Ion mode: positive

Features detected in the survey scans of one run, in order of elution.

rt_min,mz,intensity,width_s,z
14.74,687.083,2.4e1,5,1
14.74,100.018,1.5e1,7,-
14.75,767.389,2.9e1,4,-
14.75,312.248,1.9e1,7,-
14.76,243.877,4.5e1,8,-
14.76,115.971,2.7e1,8,-
14.76,1023.380,2.4e1,8,-
14.76,512.195,1.8e1,6,-
14.77,140.996,5.2e1,11,-
14.77,468.418,1.7e1,7,-
14.78,639.067,2.4e1,6,-
14.78,142.989,2.1e1,7,-
14.78,580.175,2.1e1,5,-
14.78,532.441,1.9e1,9,-
14.78,610.582,1.7e1,6,-
14.79,449.235,7.2e1,31,-
14.79,989.446,3.3e1,9,-
14.79,112.522,3.3e1,5,-
14.79,991.471,2.4e1,4,-
14.80,354.316,3.3e1,5,-
14.80,522.469,2.8e1,9,-
14.80,664.616,1.5e1,6,-
14.80,495.435,1.3e1,2,-
14.81,510.469,3.1e1,5,-
14.81,604.541,2.2e1,7,-
14.81,101.509,1.7e1,4,-
14.82,284.901,3.2e1,4,-
14.82,506.429,2.1e1,3,-
14.82,576.501,2.8e1,6,-
14.82,992.449,1.8e1,7,-
14.82,873.426,1.2e1,4,-
14.83,468.248,2.4e1,10,-
14.83,576.516,2.3e1,5,-
14.83,191.140,1.9e1,3,-
14.83,578.144,1.6e1,4,-
14.83,544.455,1.5e1,4,-
14.84,687.070,2.9e1,8,-
14.84,593.536,1.9e1,5,-
14.84,618.549,1.7e1,3,-
14.85,606.557,2.3e1,4,-
14.85,165.989,2.0e1,3,-
14.85,643.076,2.0e1,6,-
14.85,523.476,1.3e1,6,-
14.85,558.453,1.2e1,8,-
14.86,182.963,3.5e1,4,-
14.86,284.895,3.1e1,3,-
14.86,510.462,2.9e1,11,-
14.86,520.448,2.6e1,6,1
14.86,546.470,2.1e1,11,-
14.86,337.259,2.0e1,5,-
14.86,563.502,1.2e1,6,-
14.87,141.984,6.2e1,7,-
14.87,969.465,3.2e1,8,-
14.87,641.081,2.5e1,6,-
14.87,315.262,2.5e1,6,-
14.87,602.510,1.9e1,5,-
14.87,518.442,1.9e1,5,1
14.87,156.991,1.2e1,5,-
14.87,304.957,2.8e1,4,-
14.87,991.453,2.4e1,5,-
14.87,1025.381,2.3e1,5,-
14.87,596.575,2.1e1,4,-
14.87,144.985,1.9e1,9,-
14.88,449.238,6.0e1,4,-
14.88,566.517,2.9e1,9,-
14.88,286.894,2.4e1,3,-
14.88,456.421,1.4e1,5,-
14.89,658.573,1.9e1,4,-
14.90,580.164,2.8e1,4,-
14.90,560.487,1.9e1,5,-
14.90,709.052,1.9e1,8,-
14.90,553.504,1.5e1,4,-
14.90,313.888,1.4e1,4,-
14.91,532.442,2.0e1,4,-
14.91,480.423,1.8e1,6,-
14.91,538.168,1.6e1,9,-
14.91,244.876,1.5e1,5,-
14.91,676.615,1.5e1,9,-
14.91,688.075,1.4e1,4,-
14.91,541.516,1.3e1,4,-
14.92,580.531,3.1e1,3,-
14.92,524.485,3.1e1,5,-
14.92,638.579,2.4e1,4,-
14.92,498.466,2.4e1,5,-
14.92,579.513,1.2e1,5,-
14.93,522.474,3.4e1,5,-
14.93,270.090,2.2e1,4,-
14.93,593.543,1.5e1,3,-
14.94,140.998,6.6e1,7,-
14.94,304.962,3.6e1,5,-
14.94,526.492,2.5e1,7,-
14.94,494.435,2.5e1,8,-
14.94,682.095,2.4e1,3,1
14.95,508.448,4.6e1,10,-
14.95,570.452,1.3e1,4,-
14.96,302.962,7.5e1,17,-
14.96,606.538,3.1e1,5,-
14.96,600.503,1.5e1,4,-
14.96,704.645,1.3e1,4,-
14.97,496.450,3.4e1,4,-
14.97,634.566,3.1e1,6,-
14.97,614.514,2.4e1,14,-
14.97,546.466,2.4e1,6,-
14.97,660.587,2.2e1,6,-
14.97,539.494,1.5e1,4,-
14.97,647.376,1.4e1,4,-
14.97,530.234,1.3e1,8,-
14.98,447.216,4.8e1,4,1
14.98,506.436,2.9e1,16,-
14.98,577.493,1.6e1,3,-
14.98,263.226,5.1e1,4,-
14.98,510.473,4.2e1,4,-
14.98,566.517,3.5e1,6,1
14.98,548.473,3.4e1,12,-
14.98,552.507,3.0e1,7,-
14.99,354.319,7.5e1,7,-
14.99,186.977,4.9e1,15,-
14.99,678.638,1.9e1,8,-
14.99,970.501,1.7e1,4,-
14.99,245.220,1.6e1,3,-
15.00,282.272,6.5e1,4,-
15.00,144.981,4.3e1,4,-
15.00,534.470,3.0e1,11,-
15.00,568.537,2.6e1,3,-
15.00,648.594,2.6e1,9,-
15.00,610.581,2.1e1,5,-
15.00,584.182,1.5e1,6,-
15.01,336.307,5.0e1,8,-
15.01,138.979,2.5e1,5,-
15.01,554.390,2.5e1,4,-
15.01,518.440,1.8e1,3,-
15.02,542.166,5.2e1,22,-
15.02,336.314,4.4e1,5,-
15.02,468.255,2.3e1,3,-
15.02,692.647,1.8e1,2,-
15.02,470.439,1.7e1,5,-
15.03,564.499,3.7e1,10,-
15.03,767.397,2.5e1,12,-
15.03,674.618,2.1e1,6,-
15.03,575.479,2.0e1,6,-
15.03,992.457,1.9e1,8,-
15.03,625.583,1.5e1,5,-
15.03,686.590,1.3e1,5,-
15.03,502.387,1.2e1,4,-
15.04,282.266,5.6e1,2,-
15.04,552.495,3.7e1,7,-
15.04,603.360,2.2e1,8,-
15.04,338.324,2.1e1,5,-
15.04,609.567,1.7e1,3,-
15.04,563.492,1.6e1,7,-
15.04,223.983,4.7e1,33,-
15.04,598.409,3.9e1,5,-
15.04,509.233,3.3e1,5,-
15.04,590.509,3.1e1,3,-
15.04,110.024,2.2e1,4,-
15.04,673.585,1.7e1,6,-
15.04,537.470,1.7e1,4,-
15.04,509.441,1.5e1,5,-
15.05,520.444,2.9e1,12,-
15.05,113.969,2.4e1,8,-
15.05,539.487,1.7e1,6,-
15.05,1026.413,1.5e1,5,-
15.06,186.982,7.8e1,5,-
15.06,550.490,4.2e1,4,-
15.06,114.017,2.7e1,11,-
15.06,658.572,2.2e1,8,-
15.06,633.566,2.1e1,4,-
15.06,735.413,1.9e1,5,-
15.06,584.207,1.7e1,4,-
15.07,582.561,2.8e1,4,-
15.07,313.888,2.6e1,6,-
15.07,676.615,2.1e1,7,-
15.08,580.162,4.4e1,5,-
15.08,526.496,3.2e1,6,-
15.08,494.431,3.0e1,5,-
15.08,509.453,1.9e1,5,-
15.08,1013.420,1.9e1,3,-
15.09,245.872,4.2e1,17,-
15.09,554.518,3.3e1,8,-
15.09,538.172,2.4e1,6,-
15.09,991.460,4.7e1,24,-
15.09,539.165,3.7e1,10,-
15.09,110.022,2.9e1,29,-
15.09,579.521,2.1e1,8,-
15.09,111.780,1.3e1,5,-
15.09,270.272,1.3e1,3,-
15.10,467.240,7.4e1,4,-
15.10,536.475,4.6e1,4,-
15.10,542.165,4.5e1,6,-
15.10,142.991,4.3e1,27,-
15.10,554.381,3.7e1,5,-
15.10,682.102,2.8e1,9,-
15.10,660.593,2.6e1,7,-
15.10,605.531,2.3e1,6,-
15.10,581.541,2.1e1,7,-
15.11,186.975,5.5e1,3,-
15.11,524.475,4.2e1,10,-
15.11,114.019,3.1e1,25,-
15.11,466.416,2.3e1,7,-
15.11,544.446,2.3e1,5,-
